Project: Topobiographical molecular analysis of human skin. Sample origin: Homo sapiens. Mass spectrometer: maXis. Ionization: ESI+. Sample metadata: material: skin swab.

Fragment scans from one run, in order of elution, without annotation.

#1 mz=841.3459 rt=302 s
Mass  rel_int (%)
129.066  6
133.062  6
155.087  6
161.093  7
163.075  7
173.093  7
175.100  6
195.104  8
207.109  6
235.144  6
252.173  7
258.160  7
268.255  10
279.215  6
281.142  10
286.279  6
333.177  7
343.206  6
349.135  8
417.761  7
431.267  7
437.221  6
439.230  6
466.281  8
475.956  6
481.267  6
488.306  8
544.321  7
576.048  8
602.289  8
621.672  7
713.789  9
783.482  6
838.509  10
839.430  7
841.344  100

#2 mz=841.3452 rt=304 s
Mass  rel_int (%)
107.083  14
109.101  8
117.066  12
137.087  8
145.104  13
155.080  10
161.092  7
169.099  13
171.114  7
179.099  11
191.081  8
192.088  8
195.115  12
197.126  8
200.111  7
206.113  8
220.127  8
221.134  8
279.170  14
280.180  7
284.150  7
339.189  11
351.181  7
391.215  7
421.195  11
481.233  8
488.301  7
522.807  8
532.071  8
541.238  9
592.101  8
601.246  9
661.280  8
814.457  7
839.389  7
841.345  100

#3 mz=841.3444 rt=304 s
Mass  rel_int (%)
109.068  6
115.055  8
125.060  6
183.112  6
194.110  6
195.116  8
197.096  6
199.105  7
203.087  8
212.122  6
233.127  8
279.119  6
279.176  11
282.270  6
318.173  6
351.208  6
361.179  9
369.209  6
375.886  6
392.214  6
394.714  6
407.167  6
421.196  8
481.215  6
488.042  7
516.977  6
521.907  6
525.317  7
537.248  6
552.320  7
557.734  6
573.994  6
688.996  7
711.666  6
839.331  6
841.346  100

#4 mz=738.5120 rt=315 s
Mass  rel_int (%)
107.084  4
129.063  4
143.106  4
177.092  4
179.103  4
181.048  4
183.103  7
205.041  4
251.133  4
252.173  4
265.074  4
289.266  5
290.275  5
308.294  38
309.296  9
326.303  14
331.151  4
344.314  100
345.317  36
351.141  4
366.144  4
417.187  15
418.188  6
435.650  4
441.247  5
491.342  4
495.281  4
520.500  4
527.281  4
541.288  5
542.269  4
542.310  5
559.783  4
564.322  5
660.393  4
685.401  5

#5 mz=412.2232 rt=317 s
Mass  rel_int (%)
101.057  3
105.032  22
111.041  3
123.041  4
129.055  2
177.090  100
178.093  15
195.101  5
201.110  9
202.112  2
273.169  10
274.168  3
377.196  11
395.205  3

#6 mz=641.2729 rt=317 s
Mass  rel_int (%)
100.061  9
105.069  9
121.101  16
128.080  8
131.086  19
135.081  9
143.084  17
151.074  10
157.097  9
199.070  8
199.143  18
205.038  8
206.099  8
211.162  9
215.135  9
227.131  12
233.188  11
328.199  9
335.212  9
357.048  10
357.236  8
369.197  9
377.236  10
381.236  9
395.216  11
414.687  9
439.225  9
446.116  9
465.254  9
469.248  10
581.328  9
624.337  9
638.332  13
639.330  26
639.396  10
641.277  100

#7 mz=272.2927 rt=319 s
Mass  rel_int (%)
95.049  6
111.045  7
123.120  7
129.052  5
136.929  6
137.094  5
139.073  7
141.089  5
152.115  7
155.106  6
193.203  8
201.107  5
206.199  5
217.117  5
235.172  6
237.093  6
237.187  5
243.156  6
249.104  6
255.210  7
257.068  5
257.209  7
270.203  6
272.294  100

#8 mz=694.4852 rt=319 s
Mass  rel_int (%)
105.071  6
107.049  6
125.094  6
135.081  6
141.967  7
167.104  6
173.132  7
210.103  7
225.146  6
227.127  6
233.094  6
236.188  6
245.071  7
252.264  14
264.266  9
268.249  6
282.275  50
283.284  30
291.177  6
300.287  100
301.296  15
302.296  7
304.174  7
317.085  6
365.127  6
403.496  7
405.258  6
427.744  6
437.112  6
472.345  6
491.306  7
499.075  6
588.319  6
637.409  6
691.348  8
692.427  9

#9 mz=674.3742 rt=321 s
Mass  rel_int (%)
97.104  8
98.107  8
105.033  19
106.033  8
109.101  7
125.094  13
137.952  9
143.085  19
148.077  8
149.059  25
150.062  14
163.075  27
209.118  12
216.102  8
227.132  9
332.133  7
337.103  56
343.156  21
363.179  7
365.134  100
365.205  11
375.250  8
386.760  7
397.112  7
397.221  11
427.230  9
429.258  8
454.279  8
455.665  8
471.261  9
485.279  9
487.255  8
554.232  7
621.322  10
655.367  10
657.330  8

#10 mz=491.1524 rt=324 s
Mass  rel_int (%)
105.032  14
149.059  20
160.992  3
178.999  2
197.010  3
215.022  2
249.042  4
267.053  6
285.060  2
327.052  2
334.095  100
335.097  12
336.089  5
345.069  3
353.067  3
371.077  6
372.076  2
389.086  3
473.269  3
475.105  16
476.108  6

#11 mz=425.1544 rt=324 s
Mass  rel_int (%)
105.028  6
131.088  5
149.053  5
158.114  5
159.118  7
186.077  6
213.070  5
245.194  4
250.041  5
263.093  5
265.116  5
266.123  6
270.049  6
277.172  4
277.205  5
291.028  5
334.092  5
344.142  5
361.166  5
370.019  6
400.063  5
401.107  5
406.028  4
409.207  4
414.222  5
423.198  100
423.294  4
425.156  47

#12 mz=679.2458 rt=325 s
Mass  rel_int (%)
105.034  4
109.098  2
136.081  3
144.095  3
155.982  3
163.075  4
203.141  2
253.068  2
253.197  3
270.128  3
272.164  2
286.185  2
297.186  2
335.147  3
337.102  79
337.184  5
338.105  19
339.095  5
355.149  2
361.975  3
364.195  2
365.134  100
365.232  3
366.135  37
367.141  4
367.232  3
417.079  3
428.213  3
451.201  2
479.284  3
521.271  4
525.255  3
566.270  3
600.403  3
676.425  4
677.345  3

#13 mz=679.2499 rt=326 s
Mass  rel_int (%)
123.081  4
131.081  3
143.066  3
149.053  3
162.140  3
167.104  3
184.102  3
193.162  3
209.158  4
213.113  3
224.092  4
269.083  3
271.829  3
319.131  5
335.215  7
337.103  62
338.104  17
339.100  3
339.269  3
340.097  3
365.063  3
365.134  100
365.231  3
366.138  36
367.145  5
457.348  3
457.981  3
487.278  3
488.227  4
530.261  3
582.230  3
597.294  3
623.359  4
659.460  4
665.373  4
677.383  4

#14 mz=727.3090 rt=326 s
Mass  rel_int (%)
105.068  8
115.052  8
118.073  9
119.085  8
121.060  8
125.096  7
133.073  7
133.095  15
145.100  13
149.059  9
158.107  13
169.104  7
183.100  7
189.121  7
196.130  8
225.162  12
226.180  7
227.121  10
257.149  9
316.102  9
330.952  8
356.262  8
392.217  7
411.239  29
412.243  13
413.250  9
417.175  11
419.112  8
427.209  10
430.338  7
443.286  8
481.275  8
533.347  7
586.287  7
725.418  14
727.314  100

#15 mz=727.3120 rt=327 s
Mass  rel_int (%)
93.071  6
103.053  7
108.096  7
119.085  7
135.111  7
141.069  8
147.115  11
151.111  6
165.090  6
183.112  9
191.068  10
196.122  7
215.138  8
217.155  7
218.076  6
225.163  7
249.108  6
259.135  8
302.300  6
313.143  6
320.166  6
333.210  6
337.103  14
351.211  7
367.214  6
407.753  7
416.063  8
417.195  8
427.215  14
434.058  6
519.322  6
563.704  7
600.612  7
689.426  7
725.346  6
727.313  100

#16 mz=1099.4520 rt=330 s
Mass  rel_int (%)
95.052  11
105.072  11
117.926  10
129.068  16
137.096  10
145.099  10
149.092  10
159.078  10
169.122  10
185.096  14
194.103  10
229.098  10
279.162  10
299.182  11
303.169  10
305.197  17
357.223  24
358.225  16
400.237  10
417.238  11
417.278  10
451.207  11
619.281  24
680.321  11
739.322  13
740.328  10
799.336  17
800.349  10
859.376  19
920.379  13
920.436  10
979.409  14
980.415  15
1095.464  10
1096.503  18
1099.455  100

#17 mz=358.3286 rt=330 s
Mass  rel_int (%)
91.052  4
105.032  41
106.037  5
109.099  5
127.108  6
149.056  5
150.031  6
159.036  6
163.074  100
163.172  5
201.112  5
211.173  5
213.122  7
217.155  4
221.116  4
227.168  4
230.081  6
233.197  5
238.166  6
256.264  5
258.121  5
261.081  4
271.164  5
277.219  5
282.273  5
285.096  5
290.038  4
292.301  11
293.298  5
308.258  4
312.148  5
322.307  39
322.354  4
323.312  5
340.310  8
356.278  5

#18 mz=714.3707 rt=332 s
Mass  rel_int (%)
102.074  4
103.063  6
105.032  4
109.100  4
111.044  9
127.079  4
129.020  5
129.055  6
133.101  5
145.037  5
171.082  4
201.113  10
239.161  5
259.148  4
273.164  10
274.165  4
295.148  7
301.127  4
313.160  4
371.244  5
372.717  4
376.013  4
420.224  5
423.155  4
441.206  10
458.279  4
473.236  4
580.686  5
626.988  4
641.312  5
642.328  4
644.876  5
647.388  4
699.412  5
712.381  6
714.372  100

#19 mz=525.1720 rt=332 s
Mass  rel_int (%)
104.103  4
107.083  4
125.969  4
142.081  5
143.102  5
144.112  5
151.094  4
161.103  5
163.073  4
173.130  7
187.027  4
202.145  4
225.164  4
257.199  4
277.229  5
291.228  4
331.238  4
337.246  4
338.215  5
339.291  5
348.296  4
362.035  4
367.176  4
367.210  4
375.223  5
405.267  4
421.268  4
473.364  4
479.222  4
485.213  4
487.340  8
506.225  5
515.807  4
523.242  5
523.291  7
525.171  100

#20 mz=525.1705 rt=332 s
Mass  rel_int (%)
98.975  3
105.073  3
114.844  4
119.083  4
121.062  4
133.104  4
145.101  4
148.096  3
184.068  8
187.079  4
193.118  4
193.154  3
209.118  4
211.170  4
233.039  3
256.135  4
267.153  4
283.189  4
351.236  3
352.024  3
356.188  3
365.178  4
365.665  4
387.237  4
389.192  4
455.356  5
472.791  4
475.197  4
489.352  11
491.362  6
507.368  4
509.346  6
514.287  4
523.293  5
523.304  7
525.171  100

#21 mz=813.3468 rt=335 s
Mass  rel_int (%)
93.070  11
101.070  7
117.068  8
119.085  18
129.070  12
130.077  7
143.091  8
159.120  6
169.098  9
172.129  8
179.086  6
185.136  7
189.127  6
195.113  10
200.008  6
239.189  7
251.179  21
259.126  6
285.143  6
291.215  7
296.285  9
311.201  18
351.208  6
417.186  55
418.186  12
473.989  8
476.273  6
477.289  6
531.361  6
532.062  8
556.974  6
587.327  6
732.358  10
733.356  10
809.403  8
813.350  100

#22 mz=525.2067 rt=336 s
Mass  rel_int (%)
105.032  9
123.079  4
133.099  5
141.087  5
143.109  5
150.096  5
160.128  5
167.101  5
183.108  5
186.077  5
191.142  4
209.041  5
209.110  4
210.129  7
244.147  5
258.144  5
261.139  6
273.133  6
276.207  5
277.143  9
291.164  6
292.352  5
331.260  5
345.187  5
357.217  6
366.140  6
369.236  6
387.132  5
399.274  7
401.239  5
415.177  6
473.292  5
493.327  6
508.267  5
523.310  5
525.209  100

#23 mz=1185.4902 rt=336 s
Mass  rel_int (%)
95.047  8
107.084  7
123.076  8
161.098  7
199.110  14
204.100  9
219.117  9
253.122  8
257.129  13
295.165  11
303.166  8
443.263  23
461.273  9
503.281  11
514.170  8
563.290  12
705.323  9
706.327  8
765.346  17
766.359  11
825.357  9
826.355  10
885.400  17
945.415  24
947.420  9
1005.440  19
1006.434  18
1006.623  8
1065.457  12
1066.442  22
1067.464  12
1125.476  19
1126.444  17
1182.589  11
1183.521  8
1185.495  100

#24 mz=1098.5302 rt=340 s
Mass  rel_int (%)
101.058  29
111.044  54
113.055  28
135.120  28
139.077  36
145.056  29
155.069  51
156.068  28
169.096  29
189.097  36
198.134  35
204.097  27
217.105  38
219.111  29
221.122  27
225.066  37
261.160  35
273.172  42
289.169  29
465.196  28
518.289  29
539.799  29
552.194  29
559.407  36
563.322  28
577.333  38
590.139  29
679.309  29
701.464  32
723.746  29
739.328  29
797.395  28
979.326  28
1018.421  31
1081.500  41
1098.540  100

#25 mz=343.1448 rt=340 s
Mass  rel_int (%)
105.032  39
106.033  5
119.046  4
143.087  4
143.104  4
149.059  13
163.073  100
164.076  18
165.072  5
177.086  4
178.089  9
192.068  5
208.019  4
209.090  4
219.137  4
223.096  4
226.132  5
227.054  4
231.222  4
240.032  4
240.236  4
243.175  4
245.219  5
252.123  5
273.852  4
275.074  4
277.066  4
305.253  5
307.187  4
310.307  8
324.173  6
325.252  4
328.321  10
341.273  4
341.353  30
341.391  4

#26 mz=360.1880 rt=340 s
Mass  rel_int (%)
91.053  4
105.033  28
105.067  3
106.036  7
129.049  4
149.058  4
163.074  100
163.141  3
164.077  12
177.090  8
182.047  3
201.146  4
205.152  3
215.115  4
217.123  3
224.166  3
239.131  4
243.141  3
247.091  3
247.194  3
251.238  3
255.191  3
289.166  3
316.183  3
319.224  3
323.115  3
332.669  4
338.197  3
358.331  4
360.192  3

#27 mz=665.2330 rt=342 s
Mass  rel_int (%)
107.086  5
108.055  5
119.086  6
123.076  9
131.086  5
133.085  5
149.061  5
173.104  5
177.092  5
193.057  5
193.115  5
201.092  5
211.130  6
257.151  5
311.218  5
337.101  89
338.111  26
351.119  100
352.121  34
353.115  8
357.191  5
365.140  8
366.140  12
371.240  5
410.487  6
437.262  5
441.290  6
442.173  6
453.233  5
469.257  7
512.287  6
547.713  5
634.368  5
647.494  5
661.318  7
663.394  12

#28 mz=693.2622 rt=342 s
Mass  rel_int (%)
111.043  16
131.088  8
139.080  9
155.109  9
163.071  9
190.093  9
216.184  8
225.087  9
235.152  10
267.156  8
273.169  12
289.183  9
293.213  9
299.154  14
343.198  8
351.118  57
352.122  31
353.131  12
354.124  10
365.135  100
366.139  19
367.096  9
367.143  9
367.251  12
401.216  14
437.258  9
473.272  8
483.127  9
510.044  9
521.199  9
579.245  9
601.313  11
622.421  8
646.382  9
673.384  11
689.383  11

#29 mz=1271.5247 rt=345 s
Mass  rel_int (%)
129.068  9
131.082  15
144.088  9
153.053  9
181.096  12
211.130  9
220.142  9
255.128  13
260.153  11
267.179  11
279.115  10
283.099  10
297.164  13
308.188  10
417.187  13
470.248  10
502.279  10
507.954  13
623.334  13
649.383  13
851.370  10
911.400  19
947.791  10
971.397  15
971.420  10
1031.455  22
1032.462  13
1091.464  19
1092.468  18
1151.493  31
1152.484  30
1211.517  23
1212.531  25
1213.530  16
1215.516  13
1271.528  100

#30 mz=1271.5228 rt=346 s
Mass  rel_int (%)
97.065  9
98.067  9
129.065  10
155.088  12
171.117  11
187.106  9
205.091  10
206.116  10
210.134  10
216.099  9
239.143  9
266.182  9
271.148  9
309.163  9
343.198  13
391.301  10
530.294  20
649.335  18
852.389  13
911.370  12
912.399  12
971.421  16
1031.433  30
1072.929  9
1091.470  25
1092.458  11
1151.478  34
1152.488  11
1153.492  14
1211.512  22
1215.508  15
1267.570  10
1268.553  14
1268.612  14
1269.567  12
1271.531  100

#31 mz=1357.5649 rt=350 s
Mass  rel_int (%)
93.074  10
143.082  10
167.095  9
183.116  13
184.073  15
205.121  9
267.084  9
287.124  10
290.204  9
294.211  9
367.232  13
418.183  9
421.235  10
423.085  10
469.235  10
675.373  10
997.406  13
997.454  9
1058.457  10
1117.483  12
1118.479  10
1119.457  11
1177.499  22
1178.503  16
1179.526  10
1237.521  29
1238.533  27
1239.506  15
1239.550  22
1297.208  9
1297.543  23
1298.551  32
1299.562  12
1353.627  23
1354.604  13
1357.569  100

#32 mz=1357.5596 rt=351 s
Mass  rel_int (%)
104.105  8
106.074  7
131.049  8
159.081  7
179.090  9
199.115  8
231.143  8
235.151  8
239.144  12
259.129  8
263.119  8
271.165  8
351.200  14
391.203  7
411.112  8
456.251  8
496.319  9
568.501  7
596.371  7
749.354  8
787.294  8
855.417  8
937.405  9
1117.477  10
1120.500  9
1177.500  9
1179.512  8
1237.537  18
1238.532  24
1239.519  11
1297.553  23
1298.566  33
1299.561  18
1352.590  15
1353.634  11
1357.571  100

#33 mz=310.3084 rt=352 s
Mass  rel_int (%)
99.079  6
107.088  6
125.058  8
143.004  6
145.044  6
148.026  6
149.133  6
151.075  6
154.098  6
171.108  6
177.121  10
183.132  6
191.136  6
193.013  6
195.132  7
196.060  6
201.129  7
202.119  6
207.131  6
219.117  6
220.216  6
229.156  7
231.174  6
234.152  6
249.092  6
273.168  6
274.161  7
275.198  9
280.298  13
281.310  6
288.186  8
290.208  6
292.299  7
293.172  6
293.206  18
310.309  100

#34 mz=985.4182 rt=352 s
Mass  rel_int (%)
95.082  8
96.090  9
101.058  11
107.047  8
131.081  14
133.099  10
143.072  10
145.102  9
155.082  11
159.117  9
160.115  11
163.068  9
170.106  14
179.138  9
196.125  10
197.134  17
207.113  10
211.133  10
234.145  13
237.162  16
277.189  9
278.152  9
303.204  14
322.218  9
361.158  10
445.230  11
506.254  10
626.291  11
671.444  20
746.354  11
805.370  9
816.251  9
820.870  10
865.381  10
904.428  13
985.427  100

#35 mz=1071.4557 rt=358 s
Mass  rel_int (%)
109.064  8
119.084  6
129.070  10
133.098  5
155.082  8
167.083  7
183.122  9
185.132  9
185.161  7
197.135  7
209.128  5
217.095  10
219.115  8
237.161  9
247.154  6
249.160  8
251.175  8
274.178  5
290.194  6
307.163  6
451.277  6
488.802  5
511.302  5
591.304  5
651.307  6
711.325  10
746.896  6
758.831  6
831.380  14
880.460  6
893.412  6
990.471  8
1047.899  5
1066.482  6
1067.513  7
1071.461  100

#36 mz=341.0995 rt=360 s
Mass  rel_int (%)
105.033  51
106.037  13
137.134  8
139.108  7
149.061  14
163.074  100
164.078  19
177.163  6
193.085  6
217.120  6
221.155  6
230.186  6
231.175  6
235.126  7
241.099  7
275.157  6
280.143  8
283.152  6
283.289  7
291.187  6
303.183  6
327.070  5
339.112  15
339.181  8

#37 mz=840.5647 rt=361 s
Mass  rel_int (%)
116.066  7
121.061  12
135.081  8
164.021  6
177.100  9
178.997  8
217.167  9
229.068  7
233.188  7
247.147  6
249.108  6
255.140  6
285.150  6
297.165  7
308.195  7
323.197  6
366.134  6
381.220  8
384.083  9
407.287  7
447.259  6
516.801  6
579.331  6
590.776  7
660.147  7
670.645  6
712.133  6
731.361  8
733.401  6
789.526  6
823.531  10
827.714  7
837.420  12
837.461  6
838.493  6
840.568  100

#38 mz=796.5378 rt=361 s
Mass  rel_int (%)
91.054  7
93.064  7
96.086  8
105.032  8
107.084  8
119.085  7
123.083  9
125.098  8
147.080  14
151.109  8
168.084  9
189.127  7
189.165  7
213.041  9
217.132  9
220.139  8
233.187  19
251.070  7
260.090  8
265.226  9
289.176  7
293.203  8
300.082  7
314.207  7
318.947  8
365.133  8
409.207  8
415.295  8
428.925  8
434.149  8
471.348  8
685.847  7
779.503  13
780.522  10
781.520  9
796.539  100

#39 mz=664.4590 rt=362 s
Mass  rel_int (%)
105.031  7
115.072  3
121.060  3
163.073  5
164.078  4
165.100  3
181.118  3
184.074  3
197.092  3
207.171  3
223.105  3
243.098  3
265.155  4
269.011  3
271.150  3
277.113  3
321.219  4
325.194  3
339.179  5
353.217  3
357.209  3
364.202  4
365.135  100
366.139  32
367.139  9
490.655  3
490.760  3
491.734  3
492.767  3
493.725  3
513.160  3
528.775  3
621.380  3
647.432  5
662.424  3
664.464  23

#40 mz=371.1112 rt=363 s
Mass  rel_int (%)
105.032  100
106.036  18
123.044  4
130.050  3
145.142  4
149.007  3
150.135  3
163.074  66
164.075  12
189.089  3
191.014  6
211.980  3
237.002  4
239.013  5
251.024  3
253.017  6
255.015  4
270.018  4
292.274  4
293.028  5
295.039  6
308.098  3
309.093  4
310.095  6
310.307  4
311.052  7
311.088  3
319.004  4
336.225  3
357.041  3
369.112  8
371.113  57
